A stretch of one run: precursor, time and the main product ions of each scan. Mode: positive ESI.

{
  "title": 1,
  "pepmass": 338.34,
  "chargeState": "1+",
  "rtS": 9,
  "mzs": [247.06,254.36,256.31,268.38,296.83,297.63,298.17,303.29,317.31,318.01,320.03,320.72,321.31,329.24],
  "intensities": [118,141,443,211,1000,232,175,867,146,170,339,116,953,296]
}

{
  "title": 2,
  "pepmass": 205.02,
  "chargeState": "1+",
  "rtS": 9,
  "mzs": [119.08,121.13,132.96,134.95,145.09,148.98,158.97,164.00,169.03,177.02,184.09,186.98,192.58,205.05],
  "intensities": [127,188,112,158,175,135,749,773,150,731,1000,917,381,417]
}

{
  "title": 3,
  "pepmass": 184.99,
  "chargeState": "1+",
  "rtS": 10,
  "mzs": [94.74,112.86,122.97,139.17,140.02,140.89,143.08,143.83,149.16,156.18,164.16,167.08,175.46],
  "intensities": [30,31,31,30,20,935,39,1000,35,24,35,144,34]
}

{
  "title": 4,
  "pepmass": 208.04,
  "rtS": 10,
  "mzs": [136.46,144.09,149.15,151.36,163.12,165.88,166.94,180.26,185.02,186.54,189.47,190.08,191.33,207.86],
  "intensities": [61,43,56,46,50,63,1000,115,154,43,195,371,105,51]
}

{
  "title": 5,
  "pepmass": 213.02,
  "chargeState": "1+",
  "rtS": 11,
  "mzs": [88.02,131.06,135.11,166.87,168.85,170.02,171.11,171.92,180.96,185.07,194.97,196.08,197.98,213.09],
  "intensities": [194,62,65,1000,80,170,81,539,51,338,678,139,83,165]
}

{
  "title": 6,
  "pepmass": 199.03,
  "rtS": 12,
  "mzs": [69.04,78.91,80.88,82.89,92.96,94.96,96.95,100.00,106.99,111.07,121.09,157.99,181.09,199.09],
  "intensities": [164,154,191,400,209,191,403,153,226,154,177,1000,247,519]
}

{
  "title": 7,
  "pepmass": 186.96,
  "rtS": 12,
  "mzs": [87.92,96.87,114.78,124.82,142.03,142.88,145.82,155.08,159.13,163.88,166.54,169.01],
  "intensities": [55,191,336,319,30,395,1000,35,40,82,20,108]
}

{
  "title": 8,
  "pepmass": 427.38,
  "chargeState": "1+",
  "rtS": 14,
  "mzs": [129.04,141.14,147.19,148.92,268.96,287.10,295.20,380.81,385.83,387.01],
  "intensities": [244,107,43,76,1000,479,35,49,102,64]
}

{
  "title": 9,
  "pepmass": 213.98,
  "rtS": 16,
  "mzs": [88.10,144.04,149.06,157.94,166.99,167.78,168.88,171.14,172.83,175.19,195.17,196.09,196.90,214.05],
  "intensities": [80,37,68,603,38,92,75,75,1000,29,193,290,37,90]
}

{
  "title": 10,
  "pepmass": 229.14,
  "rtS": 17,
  "mzs": [70.92,104.87,128.97,146.90,151.08,155.08,169.05,172.97,186.98,187.84,193.14,197.05,211.00,229.14],
  "intensities": [21,25,155,526,28,27,27,69,83,260,153,24,1000,33]
}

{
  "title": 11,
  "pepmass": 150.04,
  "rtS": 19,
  "mzs": [105.84,108.89,128.89,129.41,131.86,132.89,138.22,149.99],
  "intensities": [62,31,52,1000,256,22,240,63]
}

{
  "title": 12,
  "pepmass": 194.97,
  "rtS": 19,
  "mzs": [88.90,132.95,135.08,149.15,151.12,152.91,153.89,163.01,166.04,167.07,171.91,174.03,177.01,195.19],
  "intensities": [32,35,164,31,38,46,1000,32,66,70,25,32,112,85]
}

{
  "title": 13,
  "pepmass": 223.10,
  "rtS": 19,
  "mzs": [135.00,176.89,178.07,181.88,195.09,205.05,205.77,207.08,223.23],
  "intensities": [27,1000,25,63,28,139,24,124,40]
}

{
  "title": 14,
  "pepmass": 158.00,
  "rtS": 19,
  "mzs": [101.91,106.86,116.88,137.52,139.91,158.02],
  "intensities": [135,262,1000,21,35,321]
}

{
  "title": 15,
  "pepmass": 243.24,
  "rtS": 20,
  "mzs": [140.99,187.00,197.00,198.15,199.16,201.10,201.99,211.05,225.04,225.95,243.11],
  "intensities": [25,25,20,1000,42,40,116,20,160,22,73]
}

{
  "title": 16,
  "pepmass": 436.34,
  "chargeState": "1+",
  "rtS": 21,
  "mzs": [150.10,209.90,260.19,260.80,261.34,303.98,320.79,363.30,391.03,392.03,395.78,413.44,419.02,419.79],
  "intensities": [58,37,28,35,38,26,23,24,411,1000,217,25,84,28]
}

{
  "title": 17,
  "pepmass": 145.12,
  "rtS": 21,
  "mzs": [72.05,72.88,74.06,98.89,99.90,100.95,101.98,103.07,103.86,124.09,126.91,127.97,133.67,145.13],
  "intensities": [30,465,33,65,27,45,26,37,706,181,1000,80,59,48]
}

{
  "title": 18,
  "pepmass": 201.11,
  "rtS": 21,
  "mzs": [95.08,111.01,113.85,128.90,140.99,146.88,154.93,155.91,158.88,159.88,169.09,173.21,182.97,200.97],
  "intensities": [58,73,38,800,37,34,107,55,149,637,49,33,1000,42]
}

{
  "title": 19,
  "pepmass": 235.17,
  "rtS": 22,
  "mzs": [101.08,123.14,163.05,179.09,189.00,191.06,193.08,193.85,207.04,211.82,217.17,226.39,235.11],
  "intensities": [38,33,21,1000,60,29,109,359,54,33,141,22,107]
}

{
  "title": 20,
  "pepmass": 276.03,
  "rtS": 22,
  "mzs": [178.23,194.75,215.17,220.25,229.93,230.99,233.19,234.00,234.81,240.93,256.36,257.93,259.16,276.33],
  "intensities": [108,60,80,53,127,63,107,102,1000,86,74,194,77,54]
}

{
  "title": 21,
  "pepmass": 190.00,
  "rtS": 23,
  "mzs": [144.04,144.94,146.12,147.09,148.06,148.88,159.16,161.18,166.68,169.20,171.12,172.88,178.37,190.03],
  "intensities": [84,206,93,92,163,1000,125,85,93,106,88,207,125,89]
}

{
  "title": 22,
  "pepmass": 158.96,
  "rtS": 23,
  "mzs": [96.79,101.90,103.04,106.99,114.03,114.81,116.01,116.91,117.89,127.06,131.07,137.93,140.97,159.06],
  "intensities": [1000,424,43,48,78,192,60,306,198,52,41,43,229,327]
}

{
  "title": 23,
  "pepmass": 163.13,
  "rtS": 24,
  "mzs": [72.97,89.05,90.94,100.99,104.98,106.88,117.08,120.95,121.89,135.21,138.84,139.86,145.07,162.96],
  "intensities": [91,149,361,66,63,760,121,1000,465,103,142,121,338,388]
}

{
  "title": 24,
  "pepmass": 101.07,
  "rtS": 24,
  "mzs": [58.03,58.91,59.85,73.85,80.49,82.90,84.16,88.79,91.44],
  "intensities": [70,437,1000,277,132,408,62,51,25]
}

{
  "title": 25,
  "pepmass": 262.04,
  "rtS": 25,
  "mzs": [116.97,175.16,179.24,200.34,216.96,218.93,220.06,221.07,225.98,238.68,244.09,245.03,247.36,262.33],
  "intensities": [109,136,222,114,157,103,411,1000,175,240,224,307,131,102]
}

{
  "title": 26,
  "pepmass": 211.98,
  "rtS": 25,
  "mzs": [122.91,141.06,150.86,152.83,166.04,167.10,170.05,170.90,176.22,191.00,193.14,194.16,194.97,212.20],
  "intensities": [111,160,125,134,152,257,273,631,425,255,193,716,246,1000]
}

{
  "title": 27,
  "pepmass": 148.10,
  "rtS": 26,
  "mzs": [72.11,73.23,84.89,85.97,101.91,103.83,107.00,117.33,126.94,127.89,129.89,130.65,135.83,148.11],
  "intensities": [53,259,59,185,158,76,406,106,415,97,1000,158,323,407]
}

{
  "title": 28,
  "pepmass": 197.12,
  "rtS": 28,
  "mzs": [107.08,119.11,123.09,133.12,134.99,141.07,151.06,155.19,155.96,161.13,170.14,177.11,179.06,180.12],
  "intensities": [47,35,40,36,358,135,96,73,283,102,39,28,1000,105]
}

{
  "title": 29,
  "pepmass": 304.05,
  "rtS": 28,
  "mzs": [194.97,233.25,243.11,247.20,257.50,258.04,262.89,263.92,280.79,285.24,285.98,286.74,287.33,288.42],
  "intensities": [107,79,60,47,52,58,1000,141,246,153,558,149,148,87]
}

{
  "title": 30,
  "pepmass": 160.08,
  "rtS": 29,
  "mzs": [58.97,96.78,97.97,111.79,113.79,115.82,117.24,118.22,118.97,131.99,139.04,141.97,148.43,160.02],
  "intensities": [127,208,188,80,180,256,83,90,94,179,274,1000,261,631]
}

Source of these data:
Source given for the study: sea water
MS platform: TSQ Vantage (Thermo Scientific)
Sample: setting: coastal bay, surface water; method: reverse phase LC, TSQ Vantage SRM, ESI; material: surface seawater
Title: MetaboLights MTBLS293 - GNPS Metabolites from surface seawater collected in Narragansett Bay
MassIVE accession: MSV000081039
